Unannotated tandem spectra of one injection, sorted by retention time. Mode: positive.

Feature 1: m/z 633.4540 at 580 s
632.061[97]
632.390[82]
632.721[77]
633.452[999]

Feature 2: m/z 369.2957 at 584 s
106.088[155]
283.261[68]
311.294[138]
354.336[80]
369.296[999]

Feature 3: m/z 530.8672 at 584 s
133.085[944]
144.074[817]
166.088[681]
177.110[605]
188.102[500]
333.183[999]
525.288[555]

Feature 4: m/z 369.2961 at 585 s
106.088[67]
283.263[57]
311.293[101]
324.323[43]
369.297[999]

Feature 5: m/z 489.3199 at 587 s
133.084[73]
144.073[94]
177.110[105]
188.107[51]
489.320[999]

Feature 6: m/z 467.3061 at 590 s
133.089[82]
144.077[80]
283.257[145]
437.236[89]
467.307[999]

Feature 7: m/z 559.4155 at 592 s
135.045[34]
559.416[999]

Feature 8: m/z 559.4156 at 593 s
559.417[999]

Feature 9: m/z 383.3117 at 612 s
324.319[38]
355.365[37]
383.310[999]

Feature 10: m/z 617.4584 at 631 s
617.459[999]

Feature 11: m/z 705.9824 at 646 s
133.092[869]
144.078[461]
166.089[676]
177.111[999]
221.137[292]
243.146[275]
377.207[413]
421.244[304]

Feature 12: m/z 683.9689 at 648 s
133.088[996]
144.077[717]
166.089[445]
177.113[999]
178.112[687]
188.099[674]
221.136[939]
254.136[385]
289.160[368]
333.189[544]
377.211[611]

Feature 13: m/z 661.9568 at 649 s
133.085[999]
144.078[723]
166.090[406]
177.114[460]
188.105[240]
289.158[226]
659.458[278]

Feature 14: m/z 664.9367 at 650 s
166.090[108]
377.209[76]
657.366[54]
664.936[999]

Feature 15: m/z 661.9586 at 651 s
133.087[335]
144.075[445]
166.089[429]
177.112[999]
188.103[475]
210.117[317]
221.133[393]
232.128[276]
309.195[312]
377.214[480]
421.238[299]
659.472[894]

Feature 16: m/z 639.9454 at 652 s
133.087[879]
135.104[464]
144.075[831]
155.099[827]
166.089[795]
177.112[999]
188.097[476]
210.115[707]
221.136[431]
253.293[431]
377.214[979]

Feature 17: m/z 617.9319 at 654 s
122.067[136]
133.087[325]
144.077[247]
166.087[245]
177.113[319]
188.100[140]
221.137[105]
333.175[108]
377.208[224]
419.225[118]
443.304[112]
457.322[121]
615.444[999]

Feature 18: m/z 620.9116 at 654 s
133.087[99]
144.076[103]
166.090[38]
177.110[92]
188.099[85]
333.185[46]
377.208[76]
421.243[48]
620.911[999]

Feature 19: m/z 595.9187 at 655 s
133.085[588]
144.076[710]
177.112[999]
188.101[243]
221.133[329]
265.161[262]
421.243[356]
569.311[356]

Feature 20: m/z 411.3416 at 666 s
158.187[58]
396.417[133]
411.342[999]

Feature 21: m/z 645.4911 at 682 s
643.462[25]
645.491[999]

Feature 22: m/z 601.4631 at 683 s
601.463[999]

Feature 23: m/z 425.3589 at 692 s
424.485[150]
425.358[999]
425.490[65]

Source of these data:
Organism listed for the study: Homo sapiens
MS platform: maXis
Preparation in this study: Dust extracts analysed by reversed-phase LC on a Bruker maXis QTOF, positive mode data-dependent MS/MS, m/z 50-2000, 16 min gradient.
Sample: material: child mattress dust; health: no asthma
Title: Mattress Dust
